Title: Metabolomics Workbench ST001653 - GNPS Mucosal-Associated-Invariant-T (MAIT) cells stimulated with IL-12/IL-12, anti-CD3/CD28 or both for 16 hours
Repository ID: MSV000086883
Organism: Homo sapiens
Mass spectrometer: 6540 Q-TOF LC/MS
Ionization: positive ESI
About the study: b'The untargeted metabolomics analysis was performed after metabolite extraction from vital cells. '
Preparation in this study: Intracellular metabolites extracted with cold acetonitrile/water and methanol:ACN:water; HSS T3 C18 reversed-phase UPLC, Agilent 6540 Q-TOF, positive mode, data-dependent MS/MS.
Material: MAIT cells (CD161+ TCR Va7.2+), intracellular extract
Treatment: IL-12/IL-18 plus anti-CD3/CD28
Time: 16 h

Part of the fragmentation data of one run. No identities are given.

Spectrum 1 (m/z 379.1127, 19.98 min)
strong (>30%): 311.124 142.937
medium (5-30%): 312.128 306.106 174.919 172.095 90.975
weak (<5%): 332.392 312.828 311.262 311.245 309.337 305.215 245.113 163.069 150.051 143.184 143.006 131.064

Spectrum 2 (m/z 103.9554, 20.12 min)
strong (>30%): 60.080
medium (5-30%): 79.052 64.926 61.084
weak (<5%): 79.093 79.076 64.942

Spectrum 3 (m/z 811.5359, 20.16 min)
strong (>30%): 811.535
weak (<5%): 784.718 781.523 751.914 746.181 745.486 744.490 696.325 692.820 685.306 676.599 647.041 645.852 609.973 609.817 558.850 552.342 551.913 529.121 494.885 484.318 452.802 349.258 268.099 207.995 184.074 158.963 146.980 116.052

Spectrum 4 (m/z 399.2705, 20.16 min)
strong (>30%): 399.270
medium (5-30%): 319.188 254.138 220.015 199.090 152.124 129.983 76.996
weak (<5%): 369.750 367.247 311.288 296.300 293.843 283.260 281.131 272.180 223.053 201.233 156.134 122.095 82.942

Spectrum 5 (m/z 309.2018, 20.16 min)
strong (>30%): 309.200 252.115 90.976
medium (5-30%): 279.157 221.151 200.012 164.111 142.938 111.038
weak (<5%): 279.186 221.193 200.070 111.081 86.893

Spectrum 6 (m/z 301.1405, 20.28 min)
strong (>30%): 212.237 117.055 91.053 90.976
medium (5-30%): 283.002 245.162 171.005 164.931 116.109 90.993 68.074
weak (<5%): 177.933 117.133 91.109 91.016

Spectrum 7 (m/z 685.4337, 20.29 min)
strong (>30%): 685.433
weak (<5%): 664.379 652.902 651.364 641.393 620.396 619.394 563.991 547.152 531.357 515.125 504.301 475.297 470.878 416.865 415.285 414.861 399.207 397.222 356.079 342.013 327.930 312.292 288.920 281.803 215.779 133.086 96.088 90.979 83.007

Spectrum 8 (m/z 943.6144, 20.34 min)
strong (>30%): 943.614
weak (<5%): 878.569 877.572 864.957 828.394 819.765 808.580 777.327 741.045 728.729 673.100 671.368 670.828 598.051 423.221 373.214 297.017 283.220 253.100 226.949 159.966 90.976

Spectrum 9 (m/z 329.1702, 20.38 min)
strong (>30%): 329.172 289.209 161.132 134.094 84.079 83.009
medium (5-30%): 264.021 148.027 90.973 84.119
weak (<5%): 290.197 179.040 161.186 134.133 102.054 83.050 83.034 74.957

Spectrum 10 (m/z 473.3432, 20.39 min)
strong (>30%): 473.342
medium (5-30%): 460.940 440.278 439.274 133.085 123.079 80.947 71.086
weak (<5%): 445.269 444.313 443.309 443.271 439.771 433.229 411.288 403.241 329.238 318.170 275.160 267.113 265.103 244.841 227.197 208.118 207.100 190.820 179.027 177.111 97.103 81.069

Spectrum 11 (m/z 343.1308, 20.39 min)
strong (>30%): 343.129 179.996 142.155 125.093 120.078
medium (5-30%): 302.317 283.173 254.246 240.231 177.114 156.003 150.052 133.084 123.039 89.085 89.058 87.041 80.947 71.085
weak (<5%): 307.149 302.146 240.278 196.060 180.057 125.122 120.119

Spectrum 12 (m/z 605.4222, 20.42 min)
strong (>30%): 605.422
medium (5-30%): 571.856 571.354
weak (<5%): 589.477 551.326 550.414 504.314 469.218 466.406 448.237 401.042 382.913 362.171 358.808 346.249 329.165 317.393 288.923 265.134 261.183 257.185 250.984 250.951 231.056 191.026

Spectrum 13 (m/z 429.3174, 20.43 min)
strong (>30%): 429.317
medium (5-30%): 226.951 90.977
weak (<5%): 395.251 311.293 301.177 283.276 227.956 175.112 163.074 158.965 111.118

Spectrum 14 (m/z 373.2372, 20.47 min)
strong (>30%): 343.165 159.115 135.116 90.975 82.945 64.975
medium (5-30%): 373.233 349.161 341.217 249.040 186.221 179.231 158.119 146.910 116.885 107.967 72.105
weak (<5%): 240.279 159.161 65.010

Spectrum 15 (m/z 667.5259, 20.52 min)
strong (>30%): 667.522
medium (5-30%): 396.857 256.956
weak (<5%): 645.369 610.525 609.380 600.365 579.397 565.400 565.347 541.108 532.827 531.231 523.462 509.373 483.263 466.836 447.257 446.223 421.207 396.876 383.316 361.271 349.181 328.869 327.230 320.263 289.711 272.137 216.923 200.099 166.092 133.085 129.989

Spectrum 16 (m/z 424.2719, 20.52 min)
strong (>30%): 424.272
medium (5-30%): 403.227 345.212 342.247 322.310 277.092 273.025 220.933 194.126 169.048 167.102 155.037 123.116 90.977 87.042 67.052
weak (<5%): 394.267 351.211 343.122 309.199 271.264 153.086 107.965

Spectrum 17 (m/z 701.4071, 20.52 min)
strong (>30%): 701.408
medium (5-30%): 430.909 396.033 362.925 227.201 226.949 80.947
weak (<5%): 686.568 679.179 671.481 662.126 636.429 635.444 598.418 575.302 567.078 566.056 549.398 531.260 527.429 498.060 453.150 395.167 371.154 343.128 309.125 284.909 249.105 242.926 222.138 175.133 136.119

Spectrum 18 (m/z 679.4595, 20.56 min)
strong (>30%): 679.457
medium (5-30%): 662.448 524.819 509.316
weak (<5%): 658.277 633.452 621.431 612.825 605.470 592.437 590.860 559.432 545.782 545.329 544.329 533.199 527.130 525.621 525.314 524.317 410.238 409.914 395.918 349.195 305.200 232.126 217.115 195.093 159.101 126.979 123.007 90.975 89.058 71.090

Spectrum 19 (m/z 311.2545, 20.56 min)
strong (>30%): 311.254 146.909
medium (5-30%): 248.090 138.061 124.937 107.965 95.924 90.978 60.080
weak (<5%): 307.035 197.112 196.093 146.941 138.111 121.932 91.103 91.053

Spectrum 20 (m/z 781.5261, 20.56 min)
strong (>30%): 781.526
medium (5-30%): 637.411 177.110
weak (<5%): 749.967 723.877 716.991 716.248 713.971 674.095 666.518 646.833 578.260 572.358 523.509 512.840 512.190 505.426 480.243 464.926 430.913 408.806 390.305 366.850 362.931 358.328 323.146 239.116 191.025 184.071 129.089 118.085 90.975

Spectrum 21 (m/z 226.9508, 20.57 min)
strong (>30%): 90.976
medium (5-30%): 170.189 113.061 109.100 60.081
weak (<5%): 98.859 91.096 91.016

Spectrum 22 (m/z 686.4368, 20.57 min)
strong (>30%): 686.437
medium (5-30%): 671.489 301.275 133.084
weak (<5%): 672.497 657.524 642.500 621.422 615.383 587.232 573.008 533.341 484.841 483.784 459.274 443.356 414.873 411.112 407.810 397.226 389.329 366.857 312.892 309.278 289.920 282.888 257.248 228.205 226.949 214.180 178.113 177.111 173.012 97.100 89.057 71.083

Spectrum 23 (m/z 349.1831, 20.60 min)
strong (>30%): 349.182
medium (5-30%): 242.798 222.121 193.081 135.110 89.058 81.017
weak (<5%): 321.307 280.809 277.154 270.236 222.177 194.116 151.093 135.141 108.039 105.069 95.050 91.109 89.092 85.996

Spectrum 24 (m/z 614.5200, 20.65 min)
strong (>30%): 614.520
weak (<5%): 599.442 586.346 557.277 555.847 555.353 519.286 507.330 500.828 446.281 411.213 411.117 395.998 394.831 383.981 350.892 347.214 343.865 343.128 281.244 275.157 273.179 247.743 232.135 226.952 213.105 177.110 123.039 100.046 85.099

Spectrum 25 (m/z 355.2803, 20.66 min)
strong (>30%): 355.279
medium (5-30%): 240.231 230.246 90.974
weak (<5%): 327.086 325.195 307.241 271.749 234.039 233.068 211.093 151.098 151.073 144.135 141.121 139.074 91.003 69.070 60.961

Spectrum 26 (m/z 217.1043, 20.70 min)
strong (>30%): 217.105 158.102 122.101 105.038 98.976 80.947
medium (5-30%): 158.136 128.063 116.948 106.085 90.974 83.050 71.084 67.969
weak (<5%): 158.166 116.979 99.020 83.088

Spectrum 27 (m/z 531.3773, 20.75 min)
strong (>30%): 531.380
medium (5-30%): 375.197 327.928
weak (<5%): 512.243 510.307 508.281 501.234 485.352 445.310 443.294 441.795 403.321 365.195 353.190 345.827 344.220 334.153 326.243 320.194 317.902 303.189 288.917 280.892 214.128 119.083 117.028 90.974 89.058 85.063 71.084 64.977

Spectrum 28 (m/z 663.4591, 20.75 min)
strong (>30%): 663.458 607.388
medium (5-30%): 608.387 559.348 552.313 551.323 495.263 336.180 321.159 315.192 297.137 273.054 255.979 190.131 99.079
weak (<5%): 631.174 629.313 623.352 611.279 609.391 607.989 603.414 598.361 529.300 510.869 509.332 491.332 450.287 427.238 407.236 374.880 363.825 306.891 238.908 125.127 111.114

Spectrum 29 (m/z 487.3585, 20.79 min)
strong (>30%): 487.359
weak (<5%): 444.270 442.327 427.687 427.209 425.298 421.878 387.251 387.166 357.144 331.289 303.928 267.896 228.903 208.876 207.105 177.111 163.072 158.961 111.116 86.094 82.943 60.045

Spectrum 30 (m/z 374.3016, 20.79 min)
strong (>30%): 374.302
medium (5-30%): 285.259 200.858 192.085 145.020 91.980 90.976
weak (<5%): 343.218 319.962 317.331 317.289 296.830 256.930 251.847 239.120 195.977 163.056 161.997 92.021 85.098

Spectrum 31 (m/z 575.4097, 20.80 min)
strong (>30%): 575.409
weak (<5%): 546.377 531.397 519.299 517.324 503.319 496.702 490.042 427.342 413.272 405.292 387.324 385.720 384.984 382.918 275.191 225.111 195.100 185.080 177.114 158.961 135.089 117.089 107.070 105.069 90.064 89.059

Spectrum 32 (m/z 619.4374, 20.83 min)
strong (>30%): 619.437
weak (<5%): 597.708 590.032 586.386 573.478 548.355 534.400 490.734 483.786 483.111 459.268 447.268 436.826 435.133 416.868 393.333 361.269 329.216 323.176 306.233 245.135 229.039 113.059 105.108 99.934 85.102

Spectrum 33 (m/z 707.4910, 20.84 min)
strong (>30%): 707.490
weak (<5%): 689.566 678.463 675.514 664.452 663.447 652.371 649.452 632.445 621.484 608.384 607.385 597.553 573.493 568.323 563.355 552.332 523.311 517.260 503.254 501.311 479.075 474.104 399.433 389.173 376.882 345.186 343.127 342.068 309.275 292.913 283.982 239.162 197.970 183.114 145.121

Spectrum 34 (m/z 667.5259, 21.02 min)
strong (>30%): 667.527
medium (5-30%): 653.329 281.243 249.145
weak (<5%): 665.880 647.728 633.924 597.299 595.424 567.294 563.310 556.111 553.205 531.760 513.341 493.343 488.394 466.882 463.195 431.717 383.736 383.245 375.208 328.865 327.930 325.124 288.912 273.181 200.059 177.111 171.135 158.964 133.086 68.994

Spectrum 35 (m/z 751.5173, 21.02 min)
strong (>30%): 751.516
medium (5-30%): 742.395 685.437 74.060
weak (<5%): 712.385 697.222 696.843 695.477 693.491 689.721 621.439 613.515 610.530 608.329 607.401 561.417 550.331 549.822 535.374 495.344 478.351 477.906 469.285 463.277 454.366 451.295 422.151 421.147 388.297 379.204 323.145 321.195 310.275 219.208 149.056 102.096

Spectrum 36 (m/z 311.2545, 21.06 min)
strong (>30%): 311.255 237.141 220.100 146.912 90.975 81.069
medium (5-30%): 254.242 207.193 193.189 184.886 113.038 81.093 78.009
weak (<5%): 276.765 237.208 223.825 220.159 212.871 184.922 146.949 91.012 81.117

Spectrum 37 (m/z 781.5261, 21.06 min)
strong (>30%): 781.525
medium (5-30%): 442.867 309.279 184.073
weak (<5%): 751.273 688.425 676.491 649.440 641.537 623.409 609.395 585.098 582.322 579.348 556.345 554.865 509.182 506.358 479.326 469.329 441.824 433.289 381.194 357.145 354.889 327.196 306.890 288.913 226.949 219.049 216.919 184.101 109.102 95.084 90.974 86.094

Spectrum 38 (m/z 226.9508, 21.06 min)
strong (>30%): 90.976
medium (5-30%): 211.123 80.947
weak (<5%): 159.113 150.178 98.958 95.085 92.085 91.102 91.016 76.090

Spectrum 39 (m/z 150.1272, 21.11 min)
strong (>30%): 150.126 134.095
medium (5-30%): 135.103 134.118 121.087 81.050 79.053
weak (<5%): 134.145 81.073

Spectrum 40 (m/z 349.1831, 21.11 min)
strong (>30%): 349.181
medium (5-30%): 319.151 317.124 133.099 95.084 90.974 89.059 80.947
weak (<5%): 319.224 317.846 291.230 275.168 250.138 135.002 133.128 123.038 95.112 91.017 89.094 86.962 80.979 71.084
